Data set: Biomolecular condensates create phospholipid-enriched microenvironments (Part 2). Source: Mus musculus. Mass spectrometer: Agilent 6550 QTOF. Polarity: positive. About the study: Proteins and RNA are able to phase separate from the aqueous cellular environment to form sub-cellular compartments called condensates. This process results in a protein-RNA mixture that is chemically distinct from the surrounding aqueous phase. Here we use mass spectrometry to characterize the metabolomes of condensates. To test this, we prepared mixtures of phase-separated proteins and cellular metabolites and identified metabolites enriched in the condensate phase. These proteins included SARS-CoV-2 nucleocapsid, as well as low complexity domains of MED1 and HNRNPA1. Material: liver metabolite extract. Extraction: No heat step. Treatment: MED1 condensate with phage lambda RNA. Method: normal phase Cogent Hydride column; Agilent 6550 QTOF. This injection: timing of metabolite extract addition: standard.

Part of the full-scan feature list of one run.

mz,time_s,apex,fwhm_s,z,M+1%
391.2,35,4.8e4,5,-,-
391.3,36,1.9e5,11,1,28
371.3,36,1.4e5,26,-,-
187.1,36,7.7e4,6,-,-
149.0,36,7.4e4,18,-,-
342.0,36,6.8e4,10,-,-
691.0,36,6.4e4,5,1,26
363.3,36,3.9e4,4,-,-
1007.1,36,3.7e4,5,-,-
339.3,36,3.7e4,6,-,-
293.1,37,7.8e6,41,1,11
317.1,37,1.1e6,8,1,12
346.0,37,4.8e5,9,1,14
419.1,37,2.9e5,15,1,25
650.1,37,2.7e5,5,1,24
609.1,37,2.3e5,16,1,21
89.1,37,1.8e5,3,-,-
292.1,37,1.8e5,13,-,-
662.1,37,1.5e5,5,1,27
679.1,37,1.3e5,5,1,24
235.1,37,1.2e5,18,1,11
638.1,37,1.1e5,18,1,28
129.1,37,8.8e4,6,-,-
451.1,37,7.6e4,14,1,31
433.1,37,7.2e4,17,-,-
978.1,37,6.8e4,5,1,43
925.2,37,5.5e4,12,1,38
954.1,37,5.3e4,15,1,38
331.1,37,5.3e4,3,-,-
110.1,37,5.1e4,17,-,-
437.1,37,3.9e4,9,-,-
132.1,37,3.7e4,41,-,-
327.3,38,5.8e4,14,1,24
271.2,38,5.6e4,5,1,21
285.2,38,5.1e4,6,-,-
327.3,38,4.1e4,5,1,35
307.1,39,3.0e6,41,1,12
283.2,39,6.7e4,8,-,-
229.1,39,4.0e4,17,-,-
160.1,40,8.6e4,41,-,-
327.2,40,6.1e4,4,1,23
382.0,40,4.8e4,16,-,-
200.1,41,4.6e4,41,-,-
186.1,41,3.9e4,18,-,-
201.1,42,4.3e5,17,1,5
355.3,42,4.9e4,9,-,-
237.1,42,4.7e4,42,1,23
269.2,43,1.1e5,10,1,24
299.2,44,5.6e4,12,-,-
89.1,45,2.1e5,18,1,5
299.2,45,8.2e4,36,-,-
338.3,45,4.1e4,42,-,-
202.1,46,7.1e4,18,-,-
901.2,46,3.8e4,18,-,-
297.2,47,7.7e4,16,-,-
283.2,47,7.1e4,16,1,11
61.0,47,5.6e4,17,-,-
269.2,49,8.4e4,15,1,19
341.3,49,6.2e4,42,-,-
199.2,49,3.9e4,42,-,-
313.3,50,9.3e4,18,-,-
264.1,50,7.4e4,41,1,26
353.3,50,3.9e4,17,-,-
491.3,52,6.3e4,8,-,-
341.3,53,4.9e4,20,-,-
646.3,54,5.5e4,10,1,33
330.3,54,5.1e4,35,1,22
660.3,54,4.7e4,10,1,33
360.3,54,3.8e4,5,-,-
313.3,55,8.5e4,11,-,-
313.2,55,6.3e4,21,-,-
369.3,55,3.8e4,22,-,-
415.2,57,1.2e5,41,-,-
269.2,57,1.1e5,26,1,24
297.3,57,8.5e4,19,1,24
123.1,57,4.6e4,42,-,-
300.3,57,4.1e4,13,-,-
327.3,58,7.5e4,14,-,-
655.3,58,4.5e4,26,1,26
360.3,58,4.0e4,4,-,-
344.3,58,3.8e4,30,1,25
225.1,58,3.7e4,42,1,25
211.1,58,3.7e4,41,-,-
251.0,59,2.0e5,7,-,-
475.3,59,5.5e4,8,1,35
276.2,59,4.8e4,41,1,25
492.3,59,4.6e4,7,1,32
343.3,59,4.6e4,27,-,-
239.2,59,3.9e4,42,1,25
504.3,60,1.4e6,5,1,31
487.3,60,2.8e5,5,1,28
297.3,60,8.4e4,26,1,32
532.4,60,8.2e4,5,1,39
545.4,60,7.1e4,6,1,43
257.2,60,6.5e4,18,-,-
565.3,60,5.2e4,6,1,34
346.3,60,4.2e4,31,-,-
353.3,61,3.8e4,23,-,-
60.0,62,1.3e5,48,-,-
353.2,64,7.4e4,42,-,-
213.2,65,6.7e4,43,-,-
257.2,65,6.2e4,24,-,-
496.3,68,7.3e4,8,1,30
243.2,68,5.6e4,36,1,16
358.3,68,4.1e4,42,-,-
344.3,68,4.1e4,16,1,27
374.3,68,4.1e4,6,-,-
332.2,68,3.9e4,27,1,26
299.3,69,9.0e4,30,-,-
297.3,69,8.4e4,11,-,-
360.3,69,4.3e4,10,1,30
346.3,70,4.4e4,11,1,24
209.2,70,4.1e4,42,-,-
316.2,70,3.8e4,10,-,-
283.2,71,8.3e4,37,1,24
285.2,71,7.8e4,40,1,25
271.2,71,7.6e4,41,-,-
339.3,71,4.8e4,42,1,31
241.2,72,1.1e5,42,1,22
285.2,72,1.0e5,41,1,19
283.3,72,8.4e4,26,1,23
271.2,72,7.8e4,40,1,19
355.3,72,6.4e4,28,1,18
257.2,72,5.6e4,10,1,28
432.2,72,5.4e4,41,-,-
181.1,72,4.4e4,30,-,-
325.3,72,4.4e4,40,1,30
374.3,72,4.2e4,10,-,-
355.3,72,4.1e4,34,1,28
383.4,72,4.0e4,42,1,26
269.2,73,1.3e5,19,1,22
255.2,73,1.1e5,41,1,21
313.3,73,1.1e5,13,1,19
297.3,73,8.8e4,7,-,-
227.2,73,8.5e4,42,1,20
227.2,73,8.2e4,41,1,20
327.3,73,8.2e4,13,1,17
341.3,73,7.9e4,22,1,20
257.2,73,7.7e4,15,1,21
213.1,73,6.8e4,41,1,19
315.3,73,6.5e4,41,-,-
131.1,73,6.3e4,41,-,-
301.2,73,6.0e4,41,1,21
59.1,73,5.9e4,28,-,-
243.2,73,5.9e4,27,-,-
325.3,73,5.8e4,42,1,23
330.3,73,5.4e4,6,-,-
343.3,73,5.2e4,16,-,-
369.3,73,4.9e4,20,1,25
314.3,73,4.8e4,41,-,-
229.1,73,4.8e4,41,-,-
287.2,73,4.7e4,41,1,31
300.3,73,4.7e4,16,-,-
342.3,73,4.3e4,42,-,-
328.3,73,4.2e4,37,-,-
260.2,73,4.1e4,40,1,21
223.2,73,3.9e4,40,-,-
302.2,73,3.8e4,40,-,-
388.3,73,3.8e4,16,-,-
369.3,73,3.7e4,43,1,33
331.1,74,1.6e5,16,1,12
315.1,74,1.4e5,12,1,28
255.2,74,9.6e4,41,-,-
241.2,74,9.3e4,41,1,25
311.3,74,6.7e4,42,1,27
195.1,74,5.9e4,41,1,16
371.3,74,5.7e4,16,1,22
311.3,74,5.4e4,42,1,34
329.3,74,5.3e4,41,1,26
329.1,74,5.2e4,12,1,27
246.2,74,4.8e4,41,-,-
372.3,74,4.8e4,43,-,-
370.3,74,4.5e4,42,-,-
199.1,74,4.4e4,41,-,-
243.2,74,4.2e4,7,-,-
357.3,74,4.2e4,41,1,31
286.2,74,4.1e4,27,-,-
353.3,74,3.7e4,25,1,33
167.1,74,3.7e4,8,-,-
464.3,75,7.5e4,9,1,12
914.4,75,4.3e4,4,1,62
869.4,76,2.7e6,7,1,58
927.4,76,1.5e5,7,1,59
792.6,76,1.4e5,6,1,57
901.3,76,5.7e4,6,-,-
853.4,76,4.9e4,5,1,56
801.6,78,1.1e5,8,1,53
1177.5,78,6.4e4,10,1,66
663.5,78,3.7e6,7,1,45
885.4,78,3.0e6,8,1,56
902.4,78,8.1e5,8,1,62
680.5,78,2.1e5,7,1,45
1345.1,78,1.5e5,5,-,-
1345.6,78,1.3e5,4,1,32
1344.6,78,8.7e4,5,-,-
902.9,78,5.8e4,5,-,-
1342.9,78,3.7e4,5,1,90
721.5,80,2.1e5,8,1,50
943.4,80,9.4e4,9,1,59
623.4,80,4.5e4,6,1,39
